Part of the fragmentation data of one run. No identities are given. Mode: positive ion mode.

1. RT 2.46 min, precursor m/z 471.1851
m/z intensity
181.050 0.36
209.082 0.38
233.079 0.56
261.099 0.80
261.112 1.00
275.078 0.25
283.110 0.26
283.160 0.48
295.072 0.23
469.144 0.20

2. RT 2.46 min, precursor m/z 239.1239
m/z intensity
105.033 0.21
117.086 0.10
125.140 0.16
163.079 1.00
164.107 0.11
175.090 0.11
179.000 0.10
181.061 0.13
201.045 0.12
221.109 0.17

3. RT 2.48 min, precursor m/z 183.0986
m/z intensity
87.041 0.11
113.969 0.12
123.073 0.12
124.069 0.13
137.094 0.10
159.964 0.20
164.101 0.10
167.104 0.10
169.057 0.09
183.097 1.00

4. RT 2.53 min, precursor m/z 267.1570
m/z intensity
164.099 0.04
187.064 0.05
187.078 0.05
207.140 0.05
209.108 0.04
223.091 0.04
251.058 0.05
251.127 0.04
265.104 0.04
267.155 1.00

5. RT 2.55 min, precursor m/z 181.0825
m/z intensity
105.071 0.13
107.079 0.14
109.105 0.15
110.032 0.14
121.099 0.16
153.055 0.18
159.970 0.13
163.045 0.11
163.154 0.13
181.085 1.00

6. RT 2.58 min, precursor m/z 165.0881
m/z intensity
84.938 0.10
84.958 0.11
105.032 0.17
123.082 0.08
123.878 0.04
125.987 0.06
143.994 0.03
163.059 0.12
165.087 1.00

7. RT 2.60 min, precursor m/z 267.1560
m/z intensity
157.096 0.04
161.102 0.05
231.125 0.15
232.133 0.06
233.130 0.04
243.210 0.04
249.102 0.06
249.147 0.11
265.157 0.04
267.156 1.00

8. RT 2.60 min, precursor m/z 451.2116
m/z intensity
105.072 0.10
147.042 0.10
197.073 0.11
231.042 0.11
233.070 0.11
239.112 0.16
263.125 0.10
293.094 0.12
435.221 0.10
451.211 1.00

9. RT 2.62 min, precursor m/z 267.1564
m/z intensity
162.055 0.15
173.085 0.12
213.109 0.29
231.106 0.20
231.148 0.13
237.123 0.12
249.110 0.75
250.118 0.20
265.135 0.19
267.154 1.00

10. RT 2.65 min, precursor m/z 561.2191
m/z intensity
145.092 0.26
195.034 0.44
213.045 0.23
231.053 0.40
247.096 0.27
249.066 0.38
277.106 0.23
337.100 0.87
387.135 1.00
388.134 0.40

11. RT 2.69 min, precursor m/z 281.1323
m/z intensity
137.135 0.04
163.074 0.06
183.061 0.04
183.100 0.05
207.102 0.04
235.084 0.07
263.104 0.05
263.127 0.08
279.115 0.04
281.135 1.00

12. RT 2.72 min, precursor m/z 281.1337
m/z intensity
121.084 0.08
135.079 0.12
177.127 0.08
221.230 0.16
227.127 0.07
239.066 0.11
247.136 0.09
265.137 0.17
279.081 0.09
281.136 1.00

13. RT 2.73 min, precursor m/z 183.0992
m/z intensity
97.997 0.09
107.091 0.13
147.004 0.10
155.975 0.11
165.017 0.10
165.083 0.10
167.077 0.08
167.104 0.16
181.081 0.09
183.097 1.00

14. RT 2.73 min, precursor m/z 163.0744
m/z intensity
95.070 0.14
105.032 0.28
149.097 0.11
150.055 0.09
163.073 1.00

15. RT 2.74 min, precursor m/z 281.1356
m/z intensity
93.040 0.08
99.050 0.09
148.976 0.09
153.130 0.12
163.056 0.08
163.151 0.09
211.173 0.09
263.134 0.08
279.195 0.10
281.139 1.00

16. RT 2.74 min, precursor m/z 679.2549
m/z intensity
337.050 0.06
337.103 0.56
338.104 0.10
339.116 0.05
363.141 0.03
365.134 1.00
366.104 0.08
366.140 0.35
367.154 0.06
367.173 0.05

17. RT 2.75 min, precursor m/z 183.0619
m/z intensity
85.025 0.07
95.047 0.07
106.028 0.05
109.097 0.06
113.964 0.08
155.097 0.11
159.967 0.14
165.047 0.05
167.068 0.05
183.063 1.00

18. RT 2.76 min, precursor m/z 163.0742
m/z intensity
105.032 0.64
106.040 0.10
131.057 0.18
163.072 1.00

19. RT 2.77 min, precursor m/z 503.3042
m/z intensity
133.086 0.71
177.116 0.55
221.139 0.17
233.078 0.25
261.100 0.28
265.110 0.21
265.157 0.22
267.117 0.14
267.148 0.23
503.300 1.00

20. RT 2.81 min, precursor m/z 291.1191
m/z intensity
85.042 0.09
167.089 0.09
181.041 0.14
193.085 0.10
235.099 0.10
249.140 0.16
256.175 0.09
279.120 0.11
289.071 0.10
291.119 1.00

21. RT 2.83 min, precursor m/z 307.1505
m/z intensity
105.035 0.09
157.089 0.05
163.122 0.06
175.079 0.07
206.093 0.06
264.084 0.05
268.076 0.06
289.136 0.11
305.075 0.06
307.150 1.00

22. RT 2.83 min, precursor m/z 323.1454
m/z intensity
135.040 0.53
183.140 0.52
195.094 0.54
249.109 0.90
261.136 0.54
265.141 0.57
265.253 0.57
281.008 0.55
283.260 0.81
321.115 1.00

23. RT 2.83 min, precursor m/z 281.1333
m/z intensity
99.046 0.11
123.041 0.39
167.064 0.11
175.108 0.11
207.095 0.18
223.078 0.11
225.118 0.14
264.120 0.14
265.138 0.12
281.129 1.00

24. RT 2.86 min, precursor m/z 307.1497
m/z intensity
143.104 0.06
153.080 0.08
167.070 0.06
208.145 0.07
231.106 0.06
272.075 0.06
289.124 0.10
290.069 0.06
298.108 0.06
307.150 1.00

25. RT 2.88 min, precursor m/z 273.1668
m/z intensity
99.047 0.05
105.032 0.07
117.052 0.05
121.060 0.06
137.086 0.05
149.056 0.05
159.082 0.05
249.067 0.06
254.173 0.05
273.165 1.00

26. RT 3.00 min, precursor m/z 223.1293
m/z intensity
107.068 0.06
121.103 0.07
127.083 0.06
133.099 0.06
145.102 0.05
157.968 0.05
163.115 0.05
165.071 0.05
207.127 0.06
223.129 1.00

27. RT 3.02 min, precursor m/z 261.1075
m/z intensity
109.098 0.04
151.078 0.04
197.109 0.04
198.131 0.04
210.145 0.03
215.116 0.06
227.128 0.10
227.167 0.03
245.135 0.07
261.106 1.00

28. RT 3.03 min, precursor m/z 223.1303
m/z intensity
123.053 0.08
123.083 0.07
149.098 0.08
153.094 0.13
165.094 0.07
176.046 0.06
189.113 0.10
205.119 0.17
207.129 0.09
223.129 1.00

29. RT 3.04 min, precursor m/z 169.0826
m/z intensity
109.024 0.81
123.117 0.70
165.005 1.00

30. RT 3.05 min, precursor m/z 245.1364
m/z intensity
92.055 0.56
153.130 0.46
178.959 0.38
181.120 0.42
185.114 0.56
198.181 1.00
211.130 0.47
224.090 0.48
226.149 0.38
239.090 0.40

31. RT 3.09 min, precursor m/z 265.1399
m/z intensity
165.089 0.01
205.089 0.02
207.103 0.02
209.118 0.04
217.159 0.01
247.138 0.01
249.108 0.02
249.147 0.01
263.114 0.01
265.139 1.00

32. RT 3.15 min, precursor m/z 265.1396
m/z intensity
157.087 0.01
167.085 0.01
205.084 0.01
209.115 0.03
229.140 0.02
246.140 0.01
249.112 0.07
249.144 0.08
263.121 0.03
265.140 1.00

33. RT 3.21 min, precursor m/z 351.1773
m/z intensity
107.050 0.04
149.087 0.04
185.095 0.05
277.132 0.05
313.172 0.04
333.127 0.05
333.164 0.07
349.163 0.19
349.209 0.05
351.174 1.00

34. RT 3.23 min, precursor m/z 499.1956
m/z intensity
179.069 0.06
233.077 0.06
261.112 0.09
262.100 0.04
309.156 0.04
337.110 0.16
338.100 0.07
345.143 0.04
497.273 0.05
499.192 1.00

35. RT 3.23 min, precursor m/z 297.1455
m/z intensity
107.047 1.00
133.065 0.67
177.092 0.98
188.884 0.43
191.113 0.57
233.087 0.45
239.239 0.52
281.175 0.47
295.161 0.62
295.176 0.62

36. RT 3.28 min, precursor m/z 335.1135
m/z intensity
105.034 0.21
160.989 0.06
178.999 0.03
197.011 0.04
207.052 0.07
215.021 0.05
230.069 1.00
231.069 0.04
267.051 0.13
285.062 0.14

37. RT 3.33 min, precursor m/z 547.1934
m/z intensity
233.076 0.18
335.173 0.02
337.020 0.02
337.102 1.00
337.153 0.03
338.107 0.20
339.100 0.03

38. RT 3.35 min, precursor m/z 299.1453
m/z intensity
122.107 0.11
179.038 0.08
199.122 0.09
241.014 0.08
257.252 0.11
267.100 0.09
279.161 0.11
281.183 0.10
297.124 0.09
299.145 1.00

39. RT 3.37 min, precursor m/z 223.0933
m/z intensity
121.079 0.08
127.070 0.07
135.082 0.07
155.074 0.08
176.121 0.10
181.118 0.07
183.092 0.07
194.144 0.06
195.128 0.07
223.093 1.00

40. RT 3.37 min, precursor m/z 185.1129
m/z intensity
95.089 0.12
96.090 0.13
109.033 0.10
115.019 0.10
127.074 0.07
142.115 0.17
163.107 0.09
167.104 0.14
185.112 1.00

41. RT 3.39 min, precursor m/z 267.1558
m/z intensity
151.106 0.04
159.102 0.03
181.075 0.03
182.123 0.03
221.122 0.04
249.084 0.03
249.121 0.10
250.147 0.03
265.151 0.03
267.155 1.00

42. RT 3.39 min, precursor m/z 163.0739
m/z intensity
101.087 0.03
105.036 0.32
106.038 0.16
107.039 0.09
107.068 0.26
108.021 0.05
139.033 0.12
163.073 1.00

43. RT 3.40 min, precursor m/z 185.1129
m/z intensity
96.058 0.13
101.063 0.11
109.093 0.09
117.064 0.14
163.090 0.14
163.116 0.24
167.030 0.11
167.113 0.16
169.085 0.10
185.116 1.00

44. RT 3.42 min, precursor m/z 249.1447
m/z intensity
93.070 0.06
105.038 0.10
117.088 0.06
130.052 0.06
149.053 0.09
193.082 0.07
206.035 0.08
215.018 0.09
233.152 0.07
249.142 1.00

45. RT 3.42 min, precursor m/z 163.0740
m/z intensity
101.094 0.06
105.034 0.34
135.092 0.04
151.075 0.05
163.073 1.00

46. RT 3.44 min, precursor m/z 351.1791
m/z intensity
109.105 0.07
165.094 0.08
235.094 0.14
293.173 0.08
330.164 0.07
333.207 0.08
349.089 0.06
349.154 0.25
349.195 0.28
351.181 1.00

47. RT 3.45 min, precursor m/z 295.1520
m/z intensity
178.997 0.09
179.140 0.09
209.123 0.10
215.024 0.11
277.177 0.11
279.148 0.15
293.122 0.10
293.170 0.11
293.213 0.11
295.149 1.00

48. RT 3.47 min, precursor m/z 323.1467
m/z intensity
99.043 0.05
181.093 0.03
184.972 0.03
197.018 0.04
203.111 0.03
246.147 0.03
289.168 0.04
321.137 0.06
321.175 0.06
323.148 1.00

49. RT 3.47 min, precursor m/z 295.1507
m/z intensity
105.036 0.05
155.070 0.04
167.134 0.07
179.143 0.05
183.031 0.05
241.138 0.04
276.163 0.05
293.171 0.11
293.210 0.06
295.151 1.00

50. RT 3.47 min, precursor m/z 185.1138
m/z intensity
126.092 0.06
140.104 0.07
144.129 0.07
145.020 0.09
149.104 0.06
163.016 0.07
167.034 0.06
167.830 0.06
180.020 0.06
185.114 1.00

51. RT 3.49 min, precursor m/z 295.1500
m/z intensity
135.117 0.05
163.074 0.06
189.106 0.05
215.086 0.05
235.112 0.05
277.140 0.08
277.183 0.10
293.111 0.07
293.153 0.06
295.149 1.00

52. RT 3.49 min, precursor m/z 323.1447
m/z intensity
105.037 0.19
171.101 0.15
185.158 0.15
209.089 0.16
247.158 0.17
259.153 0.16
307.161 0.15
317.088 0.17
321.170 0.30
323.147 1.00

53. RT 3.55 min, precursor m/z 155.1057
m/z intensity
85.032 0.14
93.068 0.33
95.086 0.91
99.078 0.16
105.027 0.16
109.103 0.21
119.089 0.20
137.070 0.21
137.093 0.41
155.103 1.00

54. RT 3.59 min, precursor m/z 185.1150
m/z intensity
82.075 0.10
85.029 0.10
114.967 0.08
149.087 0.09
149.103 0.09
156.104 0.11
166.091 0.10
167.105 0.11
167.141 0.10
185.115 1.00

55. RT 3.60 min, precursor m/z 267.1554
m/z intensity
123.121 0.04
133.100 0.04
148.125 0.04
174.081 0.04
179.005 0.04
191.081 0.05
249.149 0.13
257.121 0.07
263.119 0.04
267.155 1.00

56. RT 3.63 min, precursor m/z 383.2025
m/z intensity
105.035 0.63
175.106 0.28
193.125 0.28
219.093 0.32
247.073 0.26
343.153 0.26
349.208 0.33
365.188 0.37
381.153 0.83
381.196 1.00

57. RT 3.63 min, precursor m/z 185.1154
m/z intensity
97.100 0.09
149.091 0.17
157.115 0.12
163.122 0.09
167.096 0.12
167.131 0.21
169.126 0.10
181.104 0.11
181.127 0.11
185.114 1.00

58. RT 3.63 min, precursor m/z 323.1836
m/z intensity
163.147 0.64
183.102 0.77
192.052 0.56
197.184 0.55
212.160 0.58
249.145 0.97
305.139 0.66
305.203 0.58
321.140 1.00
321.175 0.56

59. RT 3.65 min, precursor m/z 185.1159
m/z intensity
123.102 0.36
127.093 0.32
145.105 0.23
163.084 0.23
163.108 0.40
167.103 0.63
177.050 0.24
181.071 0.40
181.126 0.23
185.112 1.00

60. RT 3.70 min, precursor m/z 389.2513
m/z intensity
191.074 0.06
227.128 0.09
277.088 0.07
305.079 0.06
319.095 0.06
357.125 0.07
369.123 0.07
371.148 0.06
373.189 0.08
389.247 1.00

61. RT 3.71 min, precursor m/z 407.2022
m/z intensity
199.100 0.08
213.155 0.08
221.120 0.10
233.075 0.35
234.081 0.18
235.092 0.11
405.161 0.09
405.198 0.17
405.232 0.14
407.199 1.00

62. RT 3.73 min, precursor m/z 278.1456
m/z intensity
137.103 0.31
155.086 0.53
155.109 0.87
203.075 0.33
225.129 0.28
245.073 0.30
247.084 1.00
248.072 0.31
265.097 0.33
278.143 0.27

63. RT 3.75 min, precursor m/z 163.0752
m/z intensity
97.649 0.04
105.031 0.40
163.073 1.00

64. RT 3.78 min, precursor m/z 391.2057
m/z intensity
105.073 0.09
125.090 0.12
126.098 0.11
191.077 0.11
217.071 0.10
349.085 0.10
389.154 0.11
389.196 0.27
389.230 0.14
391.210 1.00

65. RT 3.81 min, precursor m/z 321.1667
m/z intensity
175.051 0.06
189.070 0.07
215.002 0.07
245.122 0.07
261.112 0.08
261.150 0.06
319.143 0.18
319.162 0.15
319.198 0.09
321.166 1.00

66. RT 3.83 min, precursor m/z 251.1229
m/z intensity
82.074 0.11
95.089 0.15
97.085 0.11
111.084 0.18
125.080 0.15
137.086 0.13
171.104 0.11
191.134 0.12
233.122 0.13
251.122 1.00

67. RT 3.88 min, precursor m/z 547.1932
m/z intensity
233.078 0.10
335.152 0.06
335.181 0.12
337.104 1.00
337.177 0.02
338.035 0.02
338.075 0.07
338.107 0.15
339.113 0.03
365.133 0.02

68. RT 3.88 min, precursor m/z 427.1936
m/z intensity
93.072 0.06
123.120 0.05
167.144 0.05
175.113 0.05
233.088 0.05
292.202 0.05
335.216 0.12
425.216 0.17
425.249 0.13
427.192 1.00

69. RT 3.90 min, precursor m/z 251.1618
m/z intensity
105.072 0.07
126.096 0.08
169.078 0.11
191.075 0.07
191.103 0.07
193.123 0.08
231.065 0.06
233.167 0.08
247.085 0.08
251.158 1.00

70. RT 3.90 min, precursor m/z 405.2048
m/z intensity
141.093 0.40
217.153 0.31
218.117 0.47
227.122 0.54
233.081 0.48
243.120 0.32
269.141 0.42
385.224 0.53
386.202 0.35
387.213 1.00

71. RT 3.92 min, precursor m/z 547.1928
m/z intensity
178.884 0.04
233.077 0.31
261.114 0.10
262.114 0.05
265.141 0.04
307.153 0.08
309.166 0.05
336.183 0.04
337.102 1.00
338.108 0.24

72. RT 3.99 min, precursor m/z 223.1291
m/z intensity
107.079 0.11
112.075 0.14
123.075 0.13
125.100 0.10
140.113 0.09
163.110 0.14
187.053 0.04
189.039 0.09
205.090 0.11
223.125 1.00

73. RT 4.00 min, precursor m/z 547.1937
m/z intensity
233.062 0.10
233.079 0.12
261.110 0.23
307.166 0.12
309.164 0.14
309.208 0.12
337.102 1.00
338.063 0.09
338.101 0.14
531.277 0.12

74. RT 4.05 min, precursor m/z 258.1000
m/z intensity
105.031 0.30
163.075 1.00
164.077 0.40
178.995 0.31
191.060 0.19
197.008 0.64
215.022 0.73
239.137 0.29
240.108 0.19
258.101 0.74

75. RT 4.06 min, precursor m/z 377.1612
m/z intensity
160.993 0.31
179.003 0.53
243.162 0.35
258.106 0.67
260.108 0.31
267.108 0.35
289.126 0.34
295.079 0.45
312.993 0.31
375.182 1.00

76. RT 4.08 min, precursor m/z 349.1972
m/z intensity
151.081 0.05
166.118 0.05
185.975 0.06
195.138 0.06
231.057 0.05
293.173 0.06
329.155 0.05
347.134 0.05
347.203 0.09
349.196 1.00

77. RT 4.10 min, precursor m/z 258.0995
m/z intensity
105.035 0.66
163.074 0.65
164.076 0.86
179.004 0.39
197.005 0.42
215.022 1.00
239.128 0.39
240.132 0.55
241.131 0.25
258.101 0.52

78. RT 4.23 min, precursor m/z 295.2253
m/z intensity
95.082 0.28
123.072 0.52
125.097 0.28
133.104 0.25
135.079 0.26
191.088 0.30
237.225 0.37
238.224 0.29
277.180 0.71
277.213 1.00

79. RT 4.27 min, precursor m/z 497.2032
m/z intensity
259.092 1.00
260.097 0.19
261.108 0.69
262.113 0.09
377.156 0.04
437.156 0.02
495.249 0.03
497.197 0.16

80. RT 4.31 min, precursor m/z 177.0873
m/z intensity
177.090 1.00

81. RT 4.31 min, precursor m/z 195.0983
m/z intensity
97.063 0.86
99.049 0.82
122.110 0.91
136.052 0.68
149.095 0.82
155.071 0.78
155.113 0.68
160.118 0.94
169.019 0.69
177.134 1.00

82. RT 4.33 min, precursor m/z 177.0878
m/z intensity
131.060 0.02
177.090 1.00

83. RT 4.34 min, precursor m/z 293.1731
m/z intensity
113.042 0.43
123.041 0.59
149.097 0.56
159.119 0.49
189.105 0.34
235.131 1.00
236.124 0.41
257.160 0.40
275.210 0.49
277.221 0.47

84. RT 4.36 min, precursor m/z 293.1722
m/z intensity
99.078 0.14
107.082 0.15
163.116 0.13
183.106 0.23
235.127 0.42
275.133 0.12
277.190 0.23
291.148 0.14
291.195 0.22
293.171 1.00

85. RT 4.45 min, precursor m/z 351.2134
m/z intensity
159.003 0.01
173.090 0.02
251.127 0.02
286.114 0.01
293.184 0.02
335.189 0.02
347.182 0.01
349.155 0.05
349.195 0.07
351.212 1.00

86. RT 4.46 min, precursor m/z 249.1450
m/z intensity
191.007 0.05
193.122 0.04
195.039 0.05
197.022 0.06
203.140 0.06
213.122 0.05
231.214 0.04
235.150 0.04
247.097 0.06
249.144 1.00

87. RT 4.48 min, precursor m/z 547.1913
m/z intensity
233.076 0.21
261.109 0.05
307.151 0.04
335.175 0.03
337.100 1.00
337.151 0.03
338.053 0.07
338.108 0.28
545.281 0.04
545.335 0.03

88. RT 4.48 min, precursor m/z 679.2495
m/z intensity
337.103 0.51
337.188 0.06
338.102 0.09
351.213 0.10
353.231 0.05
365.133 1.00
365.191 0.05
366.141 0.24
367.117 0.05
367.144 0.05

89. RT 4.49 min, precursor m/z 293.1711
m/z intensity
81.066 0.13
93.068 0.21
107.088 0.24
109.103 0.17
163.108 0.17
181.122 0.15
183.109 0.13
275.159 0.16
275.206 0.21
293.169 1.00

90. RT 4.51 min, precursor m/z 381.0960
m/z intensity
223.137 0.25
233.077 0.32
252.071 0.19
289.178 0.22
313.068 0.20
361.226 0.18
363.209 0.29
365.199 0.17
379.212 0.42
381.098 1.00

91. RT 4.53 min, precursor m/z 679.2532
m/z intensity
337.102 0.65
337.186 0.04
338.101 0.09
351.212 0.04
365.049 0.05
365.135 1.00
365.193 0.07
366.130 0.20
367.144 0.05
677.339 0.04

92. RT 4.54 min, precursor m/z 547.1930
m/z intensity
227.126 0.06
233.075 0.13
234.072 0.05
261.113 0.04
335.181 0.04
337.103 1.00
338.044 0.04
338.108 0.16
511.255 0.04
545.286 0.04

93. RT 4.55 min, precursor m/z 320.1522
m/z intensity
105.029 0.29
135.076 0.26
149.055 0.30
155.105 0.26
169.096 0.27
197.101 0.35
225.077 0.30
261.092 0.27
301.217 0.27
320.152 1.00

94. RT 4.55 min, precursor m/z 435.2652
m/z intensity
118.056 0.06
227.122 0.15
245.126 0.15
249.151 0.07
261.055 0.07
262.117 0.07
323.167 0.06
415.236 0.12
433.244 0.30
435.263 1.00

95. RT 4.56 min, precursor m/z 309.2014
m/z intensity
94.072 0.12
107.082 0.12
138.068 0.12
219.140 0.21
241.075 0.13
273.185 0.13
291.199 1.00
292.191 0.14
307.146 0.15
307.188 0.19

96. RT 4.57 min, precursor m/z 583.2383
m/z intensity
267.157 0.30
337.093 0.12
463.191 0.20
485.189 0.10
523.216 0.13
524.219 0.11
580.358 0.09
581.197 0.09
581.297 0.13
583.238 1.00

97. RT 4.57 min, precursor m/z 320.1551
m/z intensity
99.043 0.72
155.103 0.63
160.955 0.68
163.073 0.69
168.087 0.54
197.112 1.00
209.072 0.57
223.088 0.53
257.182 0.80
259.128 0.72

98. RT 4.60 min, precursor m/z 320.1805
m/z intensity
107.081 0.72
125.098 1.00
155.105 0.66
166.082 0.60
253.175 0.62
261.101 0.66
275.177 0.71
283.258 0.64
301.159 0.74
303.188 0.66

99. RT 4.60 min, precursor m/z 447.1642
m/z intensity
149.025 0.94
149.058 1.00
163.074 0.48
193.085 0.76
227.125 0.53
261.103 0.49
341.107 0.51
429.217 0.60
429.248 0.46
445.214 0.52

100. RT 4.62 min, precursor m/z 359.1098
m/z intensity
109.063 0.15
111.911 0.15
149.059 0.84
163.073 1.00
181.051 0.14
189.115 0.20
193.048 0.73
203.086 0.14
237.220 0.16
357.271 0.18

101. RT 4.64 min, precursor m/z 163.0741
m/z intensity
81.073 0.07
105.032 0.16
106.035 0.05
122.095 0.05
163.072 1.00

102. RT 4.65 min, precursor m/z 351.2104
m/z intensity
153.092 0.20
200.078 0.16
207.142 0.18
239.098 0.17
241.073 0.18
261.081 0.15
349.169 0.34
349.200 1.00
349.244 0.35
351.207 0.74

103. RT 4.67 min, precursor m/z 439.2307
m/z intensity
139.057 0.07
245.083 0.09
265.142 0.08
296.163 0.10
392.155 0.08
436.270 0.07
437.159 0.10
437.198 0.14
437.259 0.19
439.227 1.00

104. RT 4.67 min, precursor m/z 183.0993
m/z intensity
137.101 0.07
142.089 0.06
150.059 0.10
159.970 0.24
165.089 0.14
173.113 0.07
183.096 1.00

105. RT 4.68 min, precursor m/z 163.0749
m/z intensity
89.062 0.08
105.003 0.05
105.033 0.26
107.065 0.06
163.073 1.00

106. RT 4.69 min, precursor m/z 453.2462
m/z intensity
187.130 0.11
209.113 0.17
221.125 0.10
233.076 0.29
241.176 0.12
254.139 0.12
413.189 0.11
451.215 0.18
451.270 0.30
453.243 1.00

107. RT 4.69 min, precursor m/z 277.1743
m/z intensity
131.081 0.07
135.111 0.07
161.122 0.11
195.131 0.08
197.995 0.09
254.110 0.08
261.094 0.10
261.134 0.07
275.274 0.25
277.173 1.00

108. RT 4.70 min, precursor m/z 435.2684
m/z intensity
191.114 0.07
233.077 0.09
234.044 0.09
237.111 0.08
249.158 0.07
335.205 0.07
415.193 0.11
433.185 0.12
433.255 0.47
435.262 1.00

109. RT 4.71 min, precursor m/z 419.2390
m/z intensity
135.087 0.10
175.078 0.10
228.152 0.09
245.138 0.12
285.219 0.12
399.223 0.11
401.242 0.10
417.213 0.16
417.262 0.11
419.244 1.00

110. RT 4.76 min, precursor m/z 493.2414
m/z intensity
249.114 0.09
253.145 0.06
283.140 0.06
291.123 0.07
367.204 0.06
459.247 0.07
490.178 0.06
491.265 0.12
491.308 0.10
493.238 1.00

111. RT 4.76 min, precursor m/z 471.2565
m/z intensity
189.111 0.09
227.127 0.30
233.077 0.42
245.141 0.18
261.112 1.00
262.094 0.08
267.175 0.08
453.263 0.22
469.227 0.09
469.316 0.08

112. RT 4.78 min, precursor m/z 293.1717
m/z intensity
91.052 0.10
99.080 0.13
123.040 0.12
200.117 0.10
207.133 0.10
215.021 0.11
271.041 0.10
277.215 0.13
291.206 0.13
293.169 1.00

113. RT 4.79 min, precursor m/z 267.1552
m/z intensity
95.014 0.07
95.050 0.06
95.085 0.09
113.043 0.06
135.074 0.06
155.048 0.11
205.199 0.06
249.125 0.12
251.197 0.11
267.154 1.00

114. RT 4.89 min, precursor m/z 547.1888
m/z intensity
233.074 0.23
261.109 0.08
277.180 0.04
283.147 0.05
337.100 1.00
337.236 0.05
338.074 0.09
338.105 0.28
527.304 0.05
545.331 0.06

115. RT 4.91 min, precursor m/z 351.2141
m/z intensity
93.075 0.05
105.029 0.05
149.056 0.07
184.081 0.06
250.071 0.05
259.202 0.07
285.181 0.05
349.192 0.14
349.227 0.11
351.212 1.00

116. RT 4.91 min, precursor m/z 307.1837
m/z intensity
149.064 0.18
157.073 0.22
181.124 0.18
191.148 0.18
247.024 0.20
283.975 0.21
289.223 0.20
305.107 0.18
305.149 0.28
307.183 1.00

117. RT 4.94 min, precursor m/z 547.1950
m/z intensity
107.088 0.05
233.077 0.36
261.103 0.08
335.084 0.13
336.097 0.05
337.102 1.00
337.204 0.05
338.105 0.20
545.249 0.05
545.312 0.05

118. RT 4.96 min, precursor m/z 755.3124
m/z intensity
195.125 0.03
253.155 0.09
455.194 0.04
515.223 0.06
635.260 0.12
636.263 0.04
695.285 0.14
696.281 0.06
697.309 0.03
755.309 1.00

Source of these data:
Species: Homo sapiens
Instrument: maXis
Sample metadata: material: skin swab; clinical group: deceased; treatment: decomposition of donor body outdoors; method: reverse phase C18, positive ESI, maXis II; extract: 80% methanol
Study: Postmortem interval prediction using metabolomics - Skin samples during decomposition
